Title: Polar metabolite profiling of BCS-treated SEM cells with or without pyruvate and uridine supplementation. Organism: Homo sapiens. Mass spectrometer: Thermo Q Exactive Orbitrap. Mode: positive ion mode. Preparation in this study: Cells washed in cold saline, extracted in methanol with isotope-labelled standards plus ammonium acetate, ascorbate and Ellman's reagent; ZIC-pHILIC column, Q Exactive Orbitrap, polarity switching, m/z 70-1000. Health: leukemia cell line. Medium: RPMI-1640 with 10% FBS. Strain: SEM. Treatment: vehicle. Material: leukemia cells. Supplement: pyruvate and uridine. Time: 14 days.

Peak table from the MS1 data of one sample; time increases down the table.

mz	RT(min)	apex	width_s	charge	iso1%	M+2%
263.049	9.77	2.6e5	21	-	-	-
71.073	9.77	2.3e5	13	-	-	-
104.107	9.77	2.2e5	9	-	-	-
144.138	9.77	1.8e5	161	-	-	-
213.159	9.77	1.2e5	19	-	-	-
116.143	9.77	8.7e4	16	-	-	-
680.471	9.77	8.0e4	15	-	-	-
91.783	9.77	7.3e4	6	-	-	-
759.212	9.77	6.4e4	41	-	-	-
242.126	9.79	3.5e5	12	-	-	-
88.039	9.79	2.8e5	10	-	-	-
116.034	9.79	1.6e5	10	-	-	-
284.031	9.79	1.3e5	15	-	-	-
166.062	9.79	1.3e5	9	-	-	-
378.121	9.79	1.1e5	7	-	-	-
167.081	9.79	1.0e5	19	-	-	-
218.110	9.79	1.0e5	109	-	-	-
233.174	9.79	7.5e4	136	-	-	-
115.050	9.79	5.8e4	16	-	-	-
184.137	9.82	4.5e5	10	-	-	-
369.116	9.82	2.6e5	7	-	-	-
186.052	9.82	2.2e5	9	-	-	-
298.095	9.82	2.0e5	21	-	-	-
120.055	9.82	1.6e5	611	-	-	-
270.147	9.82	1.6e5	24	-	-	-
92.046	9.82	1.4e5	10	-	-	-
174.204	9.82	1.3e5	42	-	-	-
419.079	9.82	8.9e4	13	-	-	-
169.086	9.82	8.4e4	387	-	-	-
363.186	9.82	7.0e4	13	-	-	-
121.044	9.82	6.4e4	10	-	-	-
118.065	9.82	4.8e4	21	-	-	-
398.080	9.84	1.4e5	7	-	-	-
136.112	9.84	1.2e5	182	-	-	-
211.096	9.84	8.0e4	21	-	-	-
611.178	9.84	6.7e4	35	-	-	-
126.127	9.84	4.8e4	24	-	-	-
76.458	9.87	1.3e5	10	-	-	-
713.113	9.87	9.9e4	9	-	-	-
748.091	9.87	9.7e4	12	-	-	-
314.146	9.87	8.9e4	18	-	-	-
726.080	9.87	8.0e4	12	-	-	-
169.122	9.87	6.6e4	483	-	-	-
76.457	9.87	5.8e4	12	-	-	-
102.091	9.87	5.1e4	16	-	-	-
379.105	9.87	4.9e4	12	-	-	-
336.138	9.89	1.3e5	9	-	-	-
194.084	9.89	1.1e5	29	-	-	-
405.195	9.89	9.3e4	7	-	-	-
184.098	9.89	8.3e4	10	-	-	-
256.175	9.89	8.1e4	56	-	-	-
279.092	9.89	7.5e4	21	-	-	-
610.178	9.92	1.1e5	513	-	-	-
244.165	9.92	8.7e4	7	-	-	-
126.265	9.92	6.3e4	10	-	-	-
177.032	9.92	6.3e4	9	-	-	-
142.086	9.92	5.1e4	477	-	-	-
89.079	9.92	3.8e4	12	-	-	-
160.060	9.92	3.8e4	67	-	-	-
306.074	9.94	4.8e5	10	-	-	-
172.071	9.94	3.6e5	15	-	-	-
173.021	9.94	2.5e5	10	-	-	-
530.054	9.94	2.3e5	12	-	-	-
491.088	9.94	1.2e5	12	-	-	-
376.024	9.94	1.1e5	12	-	-	-
758.212	9.94	9.7e4	100	-	-	-
272.999	9.94	9.4e4	10	-	-	-
155.070	9.94	8.2e4	482	-	-	-
340.987	9.94	7.1e4	9	-	-	-
478.097	9.94	6.3e4	12	-	-	-
198.148	9.94	6.1e4	82	-	-	-
196.126	9.94	6.1e4	117	-	-	-
583.043	9.94	5.9e4	7	-	-	-
162.112	9.94	4.2e4	18	-	-	-
532.438	9.94	4.1e4	30	-	-	-
475.093	9.97	3.3e5	13	1	22	-
321.052	9.97	2.8e5	12	1	18	-
543.025	9.97	1.4e5	12	-	-	-
716.151	9.97	1.4e5	15	-	-	-
448.045	9.97	1.4e5	10	-	-	-
330.007	9.97	6.7e4	477	-	-	-
300.200	9.97	6.7e4	16	-	-	-
200.164	9.97	6.0e4	263	-	-	-
125.096	9.97	4.3e4	10	-	-	-
312.114	9.97	3.6e4	9	-	-	-
190.199	9.99	1.3e5	62	-	-	-
196.060	9.99	1.1e5	16	-	-	-
271.103	9.99	1.1e5	12	-	-	-
166.062	9.99	1.0e5	12	-	-	-
187.180	9.99	7.7e4	213	-	-	-
328.124	9.99	6.9e4	10	-	-	-
380.166	9.99	6.5e4	24	-	-	-
235.056	9.99	6.3e4	20	-	-	-
178.159	9.99	5.5e4	105	-	-	-
291.252	9.99	4.6e4	13	-	-	-
164.143	9.99	4.4e4	96	-	-	-
156.102	9.99	4.3e4	471	-	-	-
448.348	9.99	4.1e4	12	-	-	-
102.127	10.02	4.9e5	154	-	-	-
128.143	10.02	4.0e5	144	-	-	-
295.112	10.02	1.2e5	35	-	-	-
310.111	10.02	9.0e4	21	-	-	-
462.144	10.02	6.4e4	13	-	-	-
499.061	10.02	6.0e4	9	-	-	-
235.153	10.02	6.0e4	477	-	-	-
174.112	10.02	4.4e4	121	-	-	-
198.185	10.02	4.3e4	39	-	-	-
247.092	10.04	3.4e5	13	-	-	-
459.068	10.04	2.5e5	21	1	21	-
303.081	10.04	1.7e5	14	-	-	-
214.071	10.04	1.2e5	25	-	-	-
215.055	10.04	1.1e5	15	-	-	-
292.113	10.04	9.5e4	32	-	-	-
444.377	10.04	9.0e4	68	-	-	-
72.044	10.04	7.3e4	15	-	-	-
342.041	10.04	6.3e4	9	-	-	-
212.164	10.04	6.2e4	85	-	-	-
179.128	10.04	6.2e4	207	-	-	-
322.123	10.04	6.1e4	24	-	-	-
214.180	10.04	5.6e4	381	-	-	-
106.086	10.04	4.7e4	33	-	-	-
256.029	10.04	4.3e4	14	-	-	-
129.066	10.04	4.3e4	62	-	-	-
259.092	10.04	4.2e4	52	-	-	-
186.112	10.04	3.8e4	18	-	-	-
120.065	10.07	5.2e5	15	-	-	-
489.113	10.07	4.8e5	11	1	19	-
224.076	10.07	1.3e5	32	-	-	-
255.008	10.07	1.2e5	26	-	-	-
273.119	10.07	1.0e5	15	-	-	-
431.070	10.07	7.8e4	11	-	-	-
167.033	10.07	7.5e4	83	-	-	-
167.068	10.07	7.3e4	13	-	-	-
179.063	10.07	3.9e4	356	-	-	-
116.143	10.07	3.9e4	12	-	-	-
205.081	10.09	3.1e5	11	-	-	-
337.086	10.09	2.2e5	32	-	-	-
233.026	10.09	1.9e5	9	-	-	-
276.118	10.09	1.6e5	26	-	-	-
166.078	10.09	1.5e5	14	-	-	-
276.070	10.09	1.2e5	20	-	-	-
611.094	10.09	8.5e4	15	-	-	-
166.076	10.09	7.8e4	9	-	-	-
170.117	10.09	6.2e4	477	-	-	-
647.453	10.09	6.1e4	24	-	-	-
178.071	10.09	5.8e4	24	-	-	-
464.371	10.09	5.0e4	9	-	-	-
642.028	10.09	4.8e4	6	-	-	-
491.031	10.09	4.7e4	11	-	-	-
166.014	10.09	4.6e4	6	-	-	-
320.107	10.12	5.4e5	11	-	-	-
320.059	10.12	5.4e5	18	1	11	-
450.017	10.12	2.8e5	21	-	-	-
322.016	10.12	1.3e5	21	-	-	-
112.039	10.12	6.5e4	29	-	-	-
480.072	10.12	6.2e4	14	-	-	-
141.018	10.12	4.4e4	38	-	-	-
114.055	10.12	4.2e4	29	-	-	-
277.149	10.12	4.1e4	8	-	-	-
192.050	10.14	4.2e5	18	1	10	-
174.039	10.14	1.6e5	23	-	-	-
323.107	10.14	1.2e5	21	-	-	-
791.147	10.14	1.1e5	15	-	-	-
213.087	10.14	1.0e5	14	-	-	-
325.041	10.14	9.7e4	11	-	-	-
173.055	10.14	8.5e4	33	-	-	-
204.080	10.14	7.6e4	9	-	-	-
436.339	10.14	7.5e4	70	-	-	-
212.043	10.14	7.5e4	8	-	-	-
296.062	10.14	6.9e4	6	-	-	-
231.073	10.14	6.6e4	14	-	-	-
203.175	10.14	5.2e4	163	-	-	-
506.012	10.14	5.1e4	18	-	-	-
403.303	10.14	4.7e4	56	-	-	-
773.143	10.14	4.7e4	9	-	-	-
180.102	10.14	4.5e4	17	-	-	-
193.133	10.14	4.4e4	33	-	-	-
813.127	10.14	4.4e4	9	-	-	-
294.081	10.14	4.0e4	17	-	-	-
208.169	10.14	3.6e4	14	-	-	-
405.007	10.17	5.0e5	11	1	9	-
136.061	10.17	4.6e5	52	-	-	-
191.066	10.17	4.3e5	27	-	-	-
625.109	10.17	3.5e5	11	1	23	-
278.086	10.17	1.0e5	27	-	-	-
284.196	10.17	1.0e5	39	-	-	-
260.052	10.17	8.3e4	9	-	-	-
241.154	10.17	6.4e4	41	-	-	-
572.064	10.17	6.1e4	11	-	-	-
97.028	10.17	5.5e4	14	-	-	-
227.183	10.17	5.2e4	235	-	-	-
188.128	10.17	4.5e4	471	-	-	-
199.096	10.17	4.4e4	184	-	-	-
216.123	10.17	4.1e4	35	-	-	-
219.174	10.17	3.8e4	43	-	-	-
422.034	10.19	4.0e5	11	-	-	-
168.065	10.19	3.9e5	11	-	-	-
126.055	10.19	1.8e5	12	-	-	-
360.112	10.19	1.4e5	20	-	-	-
646.040	10.19	1.2e5	15	-	-	-
348.068	10.19	9.8e4	15	-	-	-
426.988	10.19	9.1e4	14	-	-	-
451.117	10.19	8.1e4	11	-	-	-
96.044	10.19	7.6e4	32	-	-	-
653.142	10.19	5.4e4	9	-	-	-
279.179	10.19	5.3e4	381	-	-	-
187.096	10.19	5.0e4	187	-	-	-
112.050	10.19	4.6e4	17	-	-	-
276.195	10.19	4.5e4	388	-	-	-
70.007	10.19	4.5e4	11	-	-	-
129.018	10.19	4.5e4	27	-	-	-
212.149	10.19	4.4e4	32	-	-	-
209.076	10.19	4.3e4	50	-	-	-
95.060	10.19	4.2e4	49	-	-	-
239.066	10.19	4.2e4	20	-	-	-
301.065	10.19	4.1e4	8	-	-	-
965.090	10.19	4.0e4	6	-	-	-
128.107	10.19	3.8e4	410	-	-	-
230.065	10.22	2.8e5	20	-	-	-
319.075	10.22	1.1e5	14	-	-	-
116.107	10.22	6.4e4	205	-	-	-
160.096	10.22	6.2e4	95	-	-	-
154.097	10.22	5.8e4	29	-	-	-
155.045	10.22	5.4e4	68	-	-	-
708.041	10.22	5.4e4	9	-	-	-
200.128	10.22	5.3e4	443	-	-	-
230.174	10.22	4.8e4	200	-	-	-
184.038	10.22	4.4e4	23	-	-	-
325.075	10.22	4.3e4	11	-	-	-
274.103	10.22	4.2e4	55	-	-	-
237.196	10.22	4.0e4	144	-	-	-
652.048	10.24	2.5e5	17	1	26	-
615.148	10.24	1.7e5	11	-	-	-
324.057	10.24	1.3e5	11	-	-	-
255.064	10.24	1.0e5	11	-	-	-
186.062	10.24	5.8e4	9	-	-	-
141.040	10.24	3.9e4	9	-	-	-
350.070	10.29	1.6e5	56	-	-	-
257.076	10.29	1.4e5	26	-	-	-
307.076	10.29	7.0e4	8	-	-	-
174.997	10.29	5.2e4	29	-	-	-
351.042	10.29	5.1e4	8	-	-	-
241.031	10.32	2.3e5	11	-	-	-
365.067	10.32	1.7e5	21	-	-	-
757.080	10.32	1.7e5	12	1	30	-
324.091	10.32	1.0e5	12	-	-	-
368.080	10.32	7.9e4	38	-	-	-
206.066	10.32	7.4e4	30	-	-	-
322.075	10.32	6.3e4	24	-	-	-
308.069	10.32	3.6e4	29	-	-	-
235.092	10.34	9.6e4	15	-	-	-
251.040	10.34	7.8e4	11	-	-	-
248.041	10.34	5.4e4	11	-	-	-
248.123	10.37	1.4e5	20	-	-	-
248.076	10.37	1.3e5	23	-	-	-
271.027	10.37	8.7e4	11	-	-	-
347.165	10.37	5.7e4	8	-	-	-
262.150	10.37	5.1e4	9	-	-	-
414.075	10.37	5.1e4	9	-	-	-
205.081	10.37	4.0e4	6	-	-	-
209.003	10.39	1.5e5	12	-	-	-
190.992	10.39	8.2e4	11	-	-	-
270.058	10.39	6.9e4	11	-	-	-
187.071	10.39	6.8e4	12	-	-	-
274.974	10.39	4.9e4	8	-	-	-
365.103	10.39	3.6e4	35	-	-	-
252.992	10.42	9.4e4	14	-	-	-
204.134	10.42	4.9e4	21	-	-	-
232.140	10.45	1.3e5	18	-	-	-
268.102	10.45	4.0e4	15	-	-	-
349.052	10.45	3.9e4	8	-	-	-
221.076	10.47	1.5e5	17	-	-	-
262.103	10.47	9.2e4	32	-	-	-
142.026	10.50	1.1e5	18	-	-	-
221.003	10.50	6.9e4	11	-	-	-
332.060	10.50	6.9e4	34	-	-	-
186.196	10.50	3.6e4	14	-	-	-
146.165	10.52	1.7e5	21	-	-	-
243.964	10.52	5.2e4	11	-	-	-
181.008	10.52	4.0e4	14	-	-	-
180.044	10.52	3.8e4	21	-	-	-
104.107	10.55	1.3e5	21	-	-	-
390.062	10.55	1.1e5	31	-	-	-
176.139	10.55	5.5e4	24	-	-	-
129.138	10.55	5.4e4	29	-	-	-
309.040	10.55	5.3e4	52	-	-	-
72.081	10.57	1.9e5	29	-	-	-
89.107	10.57	1.4e5	28	-	-	-
118.079	10.60	2.7e5	32	-	-	-
157.080	10.60	9.4e4	32	-	-	-
245.112	10.60	8.2e4	12	-	-	-
264.047	10.60	4.1e4	11	-	-	-
172.024	10.60	3.6e4	9	-	-	-
335.072	10.62	2.2e5	11	-	-	-
214.032	10.62	1.5e5	15	-	-	-
250.050	10.62	7.9e4	31	-	-	-
285.093	10.62	7.3e4	20	-	-	-
357.054	10.62	6.3e4	9	-	-	-
868.129	10.62	5.4e4	9	-	-	-
70.065	10.62	5.2e4	14	-	-	-
260.043	10.62	5.1e4	14	-	-	-
283.018	10.62	4.8e4	8	-	-	-
301.069	10.62	4.1e4	14	-	-	-
234.076	10.65	3.6e5	15	-	-	-
290.145	10.65	3.3e5	11	-	-	-
232.042	10.65	3.1e5	14	-	-	-
248.087	10.65	1.7e5	12	-	-	-
391.100	10.65	1.4e5	8	-	-	-
319.159	10.65	1.1e5	9	-	-	-
387.069	10.65	1.0e5	9	-	-	-
475.093	10.65	1.0e5	12	-	-	-
244.066	10.65	8.3e4	14	-	-	-
307.025	10.65	6.1e4	14	-	-	-
385.001	10.65	4.9e4	9	-	-	-
297.002	10.65	4.8e4	11	-	-	-
402.031	10.65	4.2e4	15	-	-	-
130.122	10.65	4.0e4	271	-	-	-
326.252	10.65	3.6e4	41	-	-	-
281.029	10.67	2.7e5	14	-	-	-
230.026	10.67	1.3e5	14	-	-	-
383.114	10.67	1.2e5	8	-	-	-
261.120	10.67	9.6e4	17	-	-	-
225.070	10.67	6.2e4	9	-	-	-
164.091	10.67	5.9e4	38	-	-	-
134.027	10.67	5.6e4	8	-	-	-
245.056	10.67	5.4e4	14	-	-	-
190.082	10.67	4.7e4	17	-	-	-
386.990	10.67	4.4e4	9	-	-	-
252.997	10.67	4.2e4	12	-	-	-
336.089	10.67	4.0e4	9	-	-	-
329.060	10.67	3.7e4	24	-	-	-
184.048	10.70	2.4e5	11	-	-	-
262.139	10.70	1.3e5	11	-	-	-
184.081	10.70	9.6e4	12	-	-	-
184.066	10.70	8.2e4	14	-	-	-
172.116	10.70	7.8e4	169	-	-	-
233.026	10.70	6.3e4	12	-	-	-
263.041	10.70	5.4e4	11	-	-	-
294.081	10.70	5.3e4	20	-	-	-
246.000	10.70	5.2e4	11	-	-	-
263.053	10.70	4.8e4	11	-	-	-
337.060	10.70	4.3e4	8	-	-	-
505.068	10.73	4.8e5	9	1	16	-
299.036	10.73	3.5e5	9	1	15	-
164.128	10.73	2.7e5	35	-	-	-
133.061	10.73	2.3e5	11	-	-	-
258.109	10.73	1.9e5	8	-	-	-
321.091	10.73	1.8e5	8	-	-	-
347.070	10.73	1.6e5	29	-	-	-
369.052	10.73	1.5e5	11	-	-	-
170.057	10.73	1.5e5	11	-	-	-
184.064	10.73	1.3e5	12	-	-	-
278.086	10.73	1.2e5	11	-	-	-
164.084	10.73	1.1e5	34	-	-	-
347.057	10.73	9.7e4	18	-	-	-
315.010	10.73	9.3e4	8	-	-	-
184.080	10.73	7.8e4	20	-	-	-
142.122	10.73	5.3e4	253	-	-	-
301.015	10.73	5.3e4	11	-	-	-
184.084	10.73	4.9e4	11	-	-	-
342.101	10.73	4.0e4	26	-	-	-
140.126	10.73	3.7e4	424	-	-	-
144.102	10.73	3.6e4	52	-	-	-
178.992	10.73	3.6e4	11	-	-	-
273.071	10.75	2.3e5	11	-	-	-
304.160	10.75	1.1e5	11	-	-	-
277.054	10.75	1.0e5	14	-	-	-
155.081	10.75	4.6e4	23	-	-	-
338.118	10.75	4.1e4	44	-	-	-
142.948	10.78	8.1e4	14	-	-	-
289.053	10.78	4.3e4	12	-	-	-
176.139	10.78	3.9e4	9	-	-	-
389.128	10.78	3.7e4	6	-	-	-
447.065	10.83	2.1e5	11	1	13	-
324.057	10.83	1.2e5	11	-	-	-
322.111	10.83	7.7e4	11	-	-	-
346.039	10.83	4.8e4	8	-	-	-
252.992	10.88	4.1e5	11	-	-	-
181.008	10.88	2.6e5	11	-	-	-
340.085	10.88	1.3e5	14	-	-	-
482.995	10.88	1.2e5	11	-	-	-
364.097	10.88	1.1e5	29	-	-	-
268.966	10.88	9.1e4	11	-	-	-
476.978	10.88	7.4e4	11	-	-	-
414.949	10.88	5.8e4	9	-	-	-
196.982	10.88	4.4e4	6	-	-	-
500.023	10.88	4.4e4	14	-	-	-
261.071	10.88	4.4e4	9	-	-	-
204.123	10.88	4.1e4	195	-	-	-
389.078	10.90	2.8e5	12	1	12	-
337.030	10.90	1.4e5	12	-	-	-
160.075	10.90	9.5e4	53	-	-	-
257.076	10.90	9.0e4	15	-	-	-
165.051	10.90	6.7e4	23	-	-	-
322.075	10.90	6.4e4	14	-	-	-
348.054	10.90	6.2e4	11	-	-	-
387.063	10.90	6.0e4	15	-	-	-
468.998	10.90	5.9e4	6	-	-	-
392.967	10.90	5.3e4	6	-	-	-
276.154	10.90	5.0e4	9	-	-	-
